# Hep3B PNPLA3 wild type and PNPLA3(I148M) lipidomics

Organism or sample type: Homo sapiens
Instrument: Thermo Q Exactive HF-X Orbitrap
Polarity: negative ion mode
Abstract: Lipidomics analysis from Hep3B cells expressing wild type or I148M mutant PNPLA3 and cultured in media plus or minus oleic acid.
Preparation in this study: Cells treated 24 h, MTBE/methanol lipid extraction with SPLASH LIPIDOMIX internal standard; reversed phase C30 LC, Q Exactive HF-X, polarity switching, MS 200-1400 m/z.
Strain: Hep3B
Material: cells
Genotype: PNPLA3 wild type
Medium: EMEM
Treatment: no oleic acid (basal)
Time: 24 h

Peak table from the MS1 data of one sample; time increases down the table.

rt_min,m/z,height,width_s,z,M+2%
17.33,780.6342,2.8e5,4,1,-
17.33,712.6463,2.4e5,5,1,-
17.33,1059.8901,2.2e5,6,1,22
17.33,1063.6540,2.2e5,17,1,-
17.33,849.6623,1.4e5,14,-,-
17.33,1125.6221,8.0e4,19,1,-
17.33,859.2193,5.5e4,9,-,-
17.33,567.5362,5.4e4,35,-,-
17.33,705.5762,4.7e4,21,-,-
17.33,964.7016,4.4e4,17,-,-
17.33,979.6942,4.1e4,20,-,-
17.33,686.5083,3.7e4,31,-,-
17.34,1208.8253,3.0e5,7,1,33
17.34,896.6771,1.5e5,22,1,-
17.34,989.6500,1.3e5,17,1,-
17.34,973.6713,7.8e4,11,1,-
17.34,1674.3805,6.9e4,11,1,-
17.34,945.7284,6.3e4,14,-,-
17.34,867.0833,4.8e4,13,-,-
17.34,513.4513,4.7e4,30,-,-
17.34,860.1639,4.6e4,19,-,-
17.36,732.6134,8.8e4,5,1,-
17.36,214.3784,8.6e4,11,-,-
17.36,1200.6310,5.6e4,14,-,-
17.36,985.6370,5.3e4,13,-,-
17.36,1080.6339,4.4e4,18,-,-
17.37,996.6699,2.7e5,16,1,-
17.37,664.6249,2.0e5,6,1,-
17.37,1132.6440,8.1e4,19,-,-
17.37,1041.6592,5.0e4,14,1,-
17.37,766.6579,4.9e4,6,-,-
17.37,859.2393,4.2e4,10,-,-
17.37,650.5167,4.0e4,18,-,-
17.39,1057.6361,8.7e4,14,-,-
17.39,794.5966,8.3e4,7,-,-
17.39,890.6695,7.9e4,25,1,-
17.39,876.6830,5.6e4,12,-,-
17.39,894.6214,4.6e4,10,-,-
17.39,1008.8991,4.4e4,24,-,-
17.40,826.6333,3.4e5,6,1,13
17.40,634.6142,2.5e5,7,1,-
17.40,510.4972,1.1e5,55,1,-
17.40,801.6781,5.5e4,9,-,-
17.40,1065.6601,5.2e4,20,-,-
17.40,582.5306,3.7e4,15,-,-
17.42,697.6103,2.6e5,7,1,16
17.42,668.6207,1.4e5,5,-,-
17.42,710.6283,1.0e5,4,1,-
17.42,778.6176,1.0e5,5,-,-
17.42,1199.6291,8.8e4,13,-,-
17.43,795.5910,6.6e4,17,1,-
17.45,1378.1081,1.8e5,6,1,41
17.45,1327.1108,3.7e4,6,-,-
17.46,1300.0921,5.5e4,5,-,-
17.48,662.6099,9.7e4,4,1,-
17.48,862.6542,9.2e4,23,1,-
17.48,1290.1529,6.7e4,5,1,-
17.51,870.7041,2.8e5,7,1,18
17.51,764.6037,7.4e4,6,-,-
17.52,938.6877,9.3e4,21,1,40
17.55,678.6410,3.2e5,5,1,-
17.60,696.6070,6.3e4,4,-,-
17.60,723.6252,6.1e4,5,1,-
17.60,721.5863,4.0e4,17,-,-
17.61,852.6492,2.8e5,6,1,-
17.61,248.8893,4.1e4,35,-,-
17.63,814.6353,7.5e4,7,1,-
17.64,784.6226,9.7e4,7,1,-
17.64,737.6415,9.2e4,7,1,-
17.64,834.6290,4.5e4,8,1,-
17.64,748.6156,4.2e4,13,-,-
17.66,710.6220,1.4e5,7,1,-
17.66,674.6455,4.8e4,5,-,-
17.66,900.7160,4.7e4,7,1,-
17.67,1085.7804,6.8e4,10,1,40
17.67,867.6690,6.2e4,28,-,-
17.69,720.6134,2.9e5,5,1,12
17.69,642.5965,4.8e4,5,-,-
17.72,866.6648,1.2e5,29,-,-
17.72,864.6507,8.3e4,6,1,-
17.72,249.0340,4.4e4,26,-,-
17.72,960.7353,3.8e4,9,-,-
17.72,839.6190,3.7e4,30,-,-
17.73,682.6363,2.0e5,5,1,-
17.73,750.6238,1.8e5,6,1,-
17.73,985.7476,1.6e5,10,1,-
17.73,738.5830,4.1e4,25,-,-
17.75,720.5880,4.4e4,6,-,-
17.77,1011.7641,2.2e5,10,1,25
17.77,715.6136,6.6e4,79,-,-
17.78,1037.7798,1.1e5,11,1,-
17.78,786.6387,7.4e4,6,1,-
17.80,206.9420,4.6e4,109,-,-
17.81,348.9541,5.6e4,51,-,-
17.83,339.1998,1.4e5,312,-,-
17.83,878.6647,4.8e4,4,-,-
17.83,1418.9198,4.3e4,5,-,-
17.84,780.6725,1.9e5,5,1,-
17.84,214.3755,1.7e5,7,-,-
17.84,452.9226,1.2e5,73,-,-
17.84,204.9399,1.1e5,158,-,-
17.84,524.5129,9.7e4,84,-,-
17.84,668.6131,5.7e4,5,-,-
17.84,536.8843,4.7e4,20,-,-
17.84,468.8968,4.0e4,16,-,-
17.84,212.9988,3.9e4,10,-,-
17.84,436.9495,3.7e4,23,-,-
17.86,747.6307,3.5e5,5,1,-
17.86,1344.2718,1.7e5,4,1,-
17.86,1334.2438,1.3e5,5,1,66
17.86,446.9056,1.1e5,9,-,-
17.86,700.0024,9.7e4,5,-,-
17.86,588.8976,7.2e4,37,-,-
17.86,556.5008,6.8e4,12,-,-
17.86,852.6495,6.3e4,5,-,-
17.86,302.8281,6.1e4,5,-,-
17.86,941.6960,6.0e4,19,-,-
17.86,332.9217,6.0e4,7,-,-
17.86,741.5691,5.3e4,9,-,-
17.86,814.6390,4.8e4,5,-,-
17.86,875.7139,4.8e4,24,-,-
17.86,624.8680,4.7e4,11,-,-
17.86,773.6419,4.7e4,12,-,-
17.86,1367.9003,4.6e4,11,-,-
17.86,511.4731,4.6e4,21,-,-
17.87,203.0597,8.6e4,11,-,-
17.87,854.6636,8.3e4,6,-,-
17.87,514.8930,7.8e4,42,-,-
17.87,582.8814,5.5e4,9,-,-
17.89,952.7082,1.8e5,6,1,-
17.89,1393.9167,1.2e5,11,1,63
17.89,202.9391,8.2e4,87,-,-
17.89,314.1123,5.7e4,20,-,-
17.89,248.8863,4.5e4,6,-,-
17.89,401.0825,4.5e4,11,-,-
17.89,498.1536,4.5e4,43,-,-
17.89,656.8855,4.2e4,36,-,-
17.92,873.7074,3.4e5,23,1,-
17.92,750.6240,5.1e4,4,-,-
17.93,1096.8568,8.6e4,41,-,-
17.93,825.6333,3.8e4,28,-,-
17.93,1044.8565,3.8e4,30,-,-
17.96,719.5864,1.1e5,117,-,-
17.96,902.6664,4.0e4,5,-,-
17.96,504.9365,4.0e4,28,-,-
17.99,1443.9313,8.2e4,14,1,-
18.04,843.5927,1.2e5,68,1,28
18.04,896.6355,5.3e4,8,1,-
18.06,720.6517,3.4e5,6,1,14
18.06,788.6393,3.2e5,6,1,15
18.06,710.6226,5.6e4,4,-,-
18.06,242.9945,3.8e4,43,-,-
18.07,708.6519,2.4e5,6,-,-
18.07,523.5095,1.9e5,130,-,-
18.07,721.5865,4.2e4,81,-,-
18.07,1107.8893,4.0e4,8,1,-
18.09,776.6391,2.0e5,6,-,-
18.09,1039.9026,4.9e4,7,1,-
18.11,520.9100,2.1e5,49,1,-
18.11,1343.9013,1.8e5,11,1,37
18.12,762.6006,2.2e5,98,1,-
18.14,666.6410,1.0e5,5,1,-
18.14,734.6291,6.6e4,5,-,-
18.14,248.8859,4.0e4,11,-,-
18.15,764.6396,2.8e5,6,1,16
18.15,1470.9513,7.7e4,11,-,-
18.17,1420.9355,1.7e5,22,-,-
18.17,1391.8983,1.4e5,9,1,-
18.17,878.6649,1.1e5,6,1,24
18.17,248.8898,4.6e4,19,-,-
18.17,1459.8861,4.6e4,9,1,-
18.18,684.4557,5.2e4,8,2,-
18.18,203.9405,4.0e4,67,-,-
18.22,816.6497,4.4e4,9,-,-
18.23,230.9859,3.7e4,86,-,-
18.28,1417.9148,2.8e5,8,1,71
18.28,1485.9028,9.1e4,8,1,41
18.28,697.4631,9.0e4,9,2,-
18.28,1553.8896,6.0e4,9,1,48
18.28,248.9481,4.5e4,25,-,-
18.28,1496.9639,4.0e4,16,-,-
18.29,1445.9457,3.3e5,14,1,-
18.29,698.6231,9.3e4,6,1,38
18.29,248.9450,6.0e4,26,-,-
18.29,1467.9275,5.7e4,8,1,-
18.31,823.6268,3.7e4,10,-,-
18.32,538.5286,1.0e5,87,-,-
18.32,748.6170,4.7e4,35,-,-
18.34,696.6519,2.2e5,5,1,-
18.34,764.6394,1.2e5,5,1,-
18.36,214.3783,5.8e4,14,-,-
18.36,861.5928,5.8e4,83,-,-
18.37,812.5854,4.3e4,49,-,-
18.37,1097.8595,3.8e4,49,-,-
18.38,706.6723,5.5e4,4,1,-
18.40,1443.9306,3.2e5,8,1,-
18.40,710.4715,1.2e5,7,2,-
18.40,1511.9177,9.5e4,11,1,53
18.40,1357.9164,4.1e4,11,1,73
18.41,1013.7797,9.4e4,11,1,-
